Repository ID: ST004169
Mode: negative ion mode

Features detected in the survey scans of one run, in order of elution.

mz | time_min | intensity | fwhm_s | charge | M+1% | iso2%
267.026 | 6.90 | 3.0e5 | 41 | - | - | -
211.082 | 6.90 | 2.2e5 | 10 | - | - | -
378.096 | 6.93 | 7.3e5 | 18 | 1 | 29 | -
387.076 | 6.93 | 7.3e5 | 9 | - | - | -
137.034 | 6.93 | 7.0e5 | 16 | - | - | -
226.047 | 6.93 | 6.2e5 | 18 | - | - | -
173.538 | 6.93 | 5.9e5 | 21 | 2 | 30 | -
181.027 | 6.93 | 3.7e5 | 31 | - | - | -
302.100 | 6.93 | 2.7e5 | 10 | - | - | -
245.113 | 6.93 | 2.4e5 | 23 | - | - | -
163.060 | 6.93 | 2.0e5 | 20 | - | - | -
382.102 | 6.93 | 1.9e5 | 9 | - | - | -
271.118 | 6.93 | 1.8e5 | 9 | - | - | -
437.023 | 6.93 | 1.7e5 | 16 | - | - | -
110.006 | 6.93 | 1.3e5 | 14 | - | - | -
285.535 | 6.96 | 6.5e5 | 19 | - | - | -
176.043 | 6.96 | 3.4e5 | 10 | - | - | -
321.047 | 6.96 | 3.2e5 | 19 | - | - | -
136.050 | 6.96 | 2.8e5 | 16 | - | - | -
542.067 | 6.96 | 2.2e5 | 9 | - | - | -
163.013 | 6.96 | 2.1e5 | 25 | - | - | -
322.030 | 6.96 | 1.9e5 | 49 | - | - | -
213.112 | 6.96 | 1.8e5 | 16 | - | - | -
102.026 | 6.96 | 1.5e5 | 14 | - | - | -
137.023 | 6.96 | 1.4e5 | 14 | - | - | -
195.039 | 6.98 | 1.6e6 | 10 | - | - | -
289.116 | 6.98 | 1.6e6 | 16 | - | - | -
197.021 | 6.98 | 1.6e6 | 16 | - | - | -
360.086 | 6.98 | 9.2e5 | 21 | - | - | -
75.007 | 6.98 | 7.2e5 | 9 | - | - | -
448.137 | 6.98 | 3.9e5 | 21 | - | - | -
375.113 | 6.98 | 3.7e5 | 18 | - | - | -
324.122 | 6.98 | 3.5e5 | 12 | - | - | -
365.148 | 6.98 | 2.7e5 | 10 | - | - | -
334.124 | 6.98 | 2.6e5 | 12 | - | - | -
101.034 | 6.98 | 2.4e5 | 18 | - | - | -
146.044 | 6.98 | 2.2e5 | 18 | - | - | -
179.539 | 6.98 | 2.0e5 | 11 | - | - | -
221.046 | 6.98 | 1.5e5 | 13 | - | - | -
394.117 | 7.01 | 1.3e6 | 11 | 1 | 33 | -
